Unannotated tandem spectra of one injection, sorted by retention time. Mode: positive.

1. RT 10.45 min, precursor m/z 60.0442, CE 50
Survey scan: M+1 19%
42.0337; 24
43.0177; 340
60.0443; 1000

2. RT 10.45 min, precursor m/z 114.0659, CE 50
44.0494; 1000
72.0809; 589
86.0599; 346
107.9653; 198
114.0664; 837

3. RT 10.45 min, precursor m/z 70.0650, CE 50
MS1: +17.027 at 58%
53.5442; 232
70.0650; 1000

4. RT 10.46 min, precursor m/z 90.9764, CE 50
42.4539; 1000
69.0254; 948
85.6562; 927

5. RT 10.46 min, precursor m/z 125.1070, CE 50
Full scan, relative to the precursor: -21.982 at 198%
43.0349; 190
68.9041; 193
77.9000; 166
125.1072; 1000

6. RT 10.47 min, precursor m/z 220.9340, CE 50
52.5389; 830
60.9153; 928
83.5177; 941
204.2901; 1000
208.5807; 969

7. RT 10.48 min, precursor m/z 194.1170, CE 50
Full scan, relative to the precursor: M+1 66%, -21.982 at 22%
54.0821; 57
58.0651; 357
107.0492; 159
135.0439; 1000
194.1176; 578

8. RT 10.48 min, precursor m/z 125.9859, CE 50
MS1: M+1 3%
40.7467; 776
57.0435; 1000
65.5614; 754
77.7227; 837

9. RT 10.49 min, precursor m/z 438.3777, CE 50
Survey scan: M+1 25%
50.1693; 810
60.5839; 977
63.6274; 881
114.3841; 1000
150.5173; 875

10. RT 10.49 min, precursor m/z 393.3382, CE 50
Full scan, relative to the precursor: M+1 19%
67.6075; 216
84.4460; 185
128.5970; 170
246.6522; 180
313.3352; 188
322.2504; 1000

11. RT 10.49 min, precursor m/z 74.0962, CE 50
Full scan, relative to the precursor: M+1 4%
46.0650; 113
74.0963; 1000

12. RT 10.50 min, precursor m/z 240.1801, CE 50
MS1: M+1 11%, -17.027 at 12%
68.0088; 1000
115.6745; 898
135.4491; 898

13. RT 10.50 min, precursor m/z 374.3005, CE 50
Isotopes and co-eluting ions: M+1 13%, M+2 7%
62.0704; 837
74.3385; 870
111.3990; 775
142.0916; 1000
149.0840; 938

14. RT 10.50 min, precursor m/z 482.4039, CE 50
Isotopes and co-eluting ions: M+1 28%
55.0627; 800
60.0358; 957
89.0594; 1000
125.8861; 874

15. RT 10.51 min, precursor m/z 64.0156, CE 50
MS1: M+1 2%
42.9550; 1000
47.5106; 794

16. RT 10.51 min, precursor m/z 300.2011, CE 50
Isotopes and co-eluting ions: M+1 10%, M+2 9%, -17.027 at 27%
171.1689; 1000
233.4622; 857
262.6562; 824

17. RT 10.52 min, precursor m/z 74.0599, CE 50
46.0650; 1000
74.0600; 70

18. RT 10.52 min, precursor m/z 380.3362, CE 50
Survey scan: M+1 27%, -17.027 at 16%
56.0443; 1000
57.3453; 907
60.6772; 872
72.1159; 873
116.5727; 874
225.7780; 957
319.4008; 919

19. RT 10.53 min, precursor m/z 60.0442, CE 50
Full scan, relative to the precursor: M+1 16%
42.0338; 23
43.0178; 361
60.0443; 1000

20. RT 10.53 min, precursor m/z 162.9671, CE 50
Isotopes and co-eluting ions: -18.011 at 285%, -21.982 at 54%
53.7186; 736
53.8265; 772
77.1805; 925
77.1910; 901
83.3981; 1000
92.7938; 869
140.0257; 834

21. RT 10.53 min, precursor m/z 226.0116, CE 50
51.8886; 745
53.2574; 792
122.3845; 1000
138.2028; 824
180.5382; 727

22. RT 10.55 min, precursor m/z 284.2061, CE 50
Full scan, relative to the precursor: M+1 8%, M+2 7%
55.7318; 903
59.7440; 1000
67.8064; 898
135.9829; 867

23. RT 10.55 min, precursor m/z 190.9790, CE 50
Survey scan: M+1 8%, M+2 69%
58.5965; 807
64.3545; 757
83.0041; 873
84.9477; 740
90.2230; 737
92.6868; 735
93.3521; 760
97.5583; 890
117.5952; 1000

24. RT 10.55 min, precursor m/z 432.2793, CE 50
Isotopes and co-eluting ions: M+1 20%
50.2544; 833
50.4936; 1000
92.1558; 837
274.5043; 946
281.9168; 881
310.7348; 792
405.7424; 934

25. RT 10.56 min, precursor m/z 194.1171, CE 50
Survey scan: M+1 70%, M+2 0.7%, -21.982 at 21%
58.0652; 323
84.0000; 76
107.0496; 264
135.0440; 1000
194.1174; 969

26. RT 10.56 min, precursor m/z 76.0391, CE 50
72.0475; 476
76.0391; 1000

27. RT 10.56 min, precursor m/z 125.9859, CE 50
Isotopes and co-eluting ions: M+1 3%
70.9795; 823
75.0921; 897
84.9597; 882
108.0446; 1000

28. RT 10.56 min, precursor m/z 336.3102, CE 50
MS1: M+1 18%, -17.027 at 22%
74.6596; 1000
117.2603; 996
213.2083; 957

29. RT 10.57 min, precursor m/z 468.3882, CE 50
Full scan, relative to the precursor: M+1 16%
51.5054; 750
57.9026; 962
125.8041; 872
154.4818; 965
184.6163; 1000

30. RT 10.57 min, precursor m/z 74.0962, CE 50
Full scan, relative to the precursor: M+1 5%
46.0650; 94
74.0963; 1000

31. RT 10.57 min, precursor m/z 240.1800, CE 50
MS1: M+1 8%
76.3865; 1000
190.3577; 949

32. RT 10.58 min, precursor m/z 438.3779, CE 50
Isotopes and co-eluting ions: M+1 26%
60.9450; 1000
154.1486; 871
204.2328; 964
276.7221; 894

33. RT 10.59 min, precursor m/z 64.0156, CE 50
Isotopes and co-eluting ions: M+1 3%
43.6717; 1000
51.8800; 859
61.7745; 851

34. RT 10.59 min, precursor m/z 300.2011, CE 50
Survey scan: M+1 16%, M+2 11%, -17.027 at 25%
89.0596; 993
140.0476; 921
255.6405; 1000

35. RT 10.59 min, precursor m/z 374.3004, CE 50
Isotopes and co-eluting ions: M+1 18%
98.8554; 960
119.6181; 1000

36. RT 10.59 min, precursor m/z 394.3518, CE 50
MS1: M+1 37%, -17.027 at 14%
61.3164; 907
323.2521; 1000

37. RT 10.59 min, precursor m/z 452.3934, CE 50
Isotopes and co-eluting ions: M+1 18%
58.7313; 880
60.4995; 902
60.5147; 762
60.5835; 902
62.2634; 860
76.5832; 825
77.2242; 950
146.4048; 955
177.9625; 946
287.0010; 978
448.0713; 1000

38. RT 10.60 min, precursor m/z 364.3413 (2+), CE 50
78.2337; 960
121.4622; 1000
179.0681; 867
388.6476; 928

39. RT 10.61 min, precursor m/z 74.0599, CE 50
46.0650; 1000
74.0600; 50

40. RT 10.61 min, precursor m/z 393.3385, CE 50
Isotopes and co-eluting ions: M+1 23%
94.5664; 234
108.6213; 233
118.3731; 214
164.2307; 202
213.7399; 247
322.2527; 1000

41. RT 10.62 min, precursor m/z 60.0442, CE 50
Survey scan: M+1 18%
42.0337; 26
43.0178; 353
60.0443; 1000

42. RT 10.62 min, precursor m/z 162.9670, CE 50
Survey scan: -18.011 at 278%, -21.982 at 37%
50.9147; 854
56.8260; 979
68.6334; 895
131.9408; 1000
138.9150; 847

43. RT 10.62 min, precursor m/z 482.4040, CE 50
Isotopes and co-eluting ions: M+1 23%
53.9560; 789
70.3303; 730
159.2834; 773
424.8925; 1000

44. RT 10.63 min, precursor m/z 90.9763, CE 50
47.7194; 873
84.3273; 1000

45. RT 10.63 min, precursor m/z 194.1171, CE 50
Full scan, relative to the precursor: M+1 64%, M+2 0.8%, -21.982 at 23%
58.0651; 286
107.0489; 270
135.0439; 1000
176.0716; 70
194.1170; 886

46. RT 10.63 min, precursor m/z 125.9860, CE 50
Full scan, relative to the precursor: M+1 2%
48.2546; 827
114.7518; 1000

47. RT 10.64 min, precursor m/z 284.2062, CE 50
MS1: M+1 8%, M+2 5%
60.0704; 753
69.9544; 708
110.9429; 1000
186.0296; 675
221.9197; 715
235.2841; 740

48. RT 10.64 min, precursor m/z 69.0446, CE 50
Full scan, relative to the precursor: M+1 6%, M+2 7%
55.9130; 94
56.8546; 92
57.9657; 86
69.0446; 1000

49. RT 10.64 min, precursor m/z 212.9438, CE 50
51.7288; 862
51.9344; 842
81.1331; 759
88.6474; 802
116.5820; 1000
153.9373; 729

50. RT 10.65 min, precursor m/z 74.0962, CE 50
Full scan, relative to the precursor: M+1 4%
46.0650; 104
74.0963; 1000

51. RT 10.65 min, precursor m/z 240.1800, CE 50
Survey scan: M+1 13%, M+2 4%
82.2848; 814
115.8211; 906
167.5564; 1000

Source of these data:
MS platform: Thermo Orbitrap Exploris 240
Run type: blank
Project: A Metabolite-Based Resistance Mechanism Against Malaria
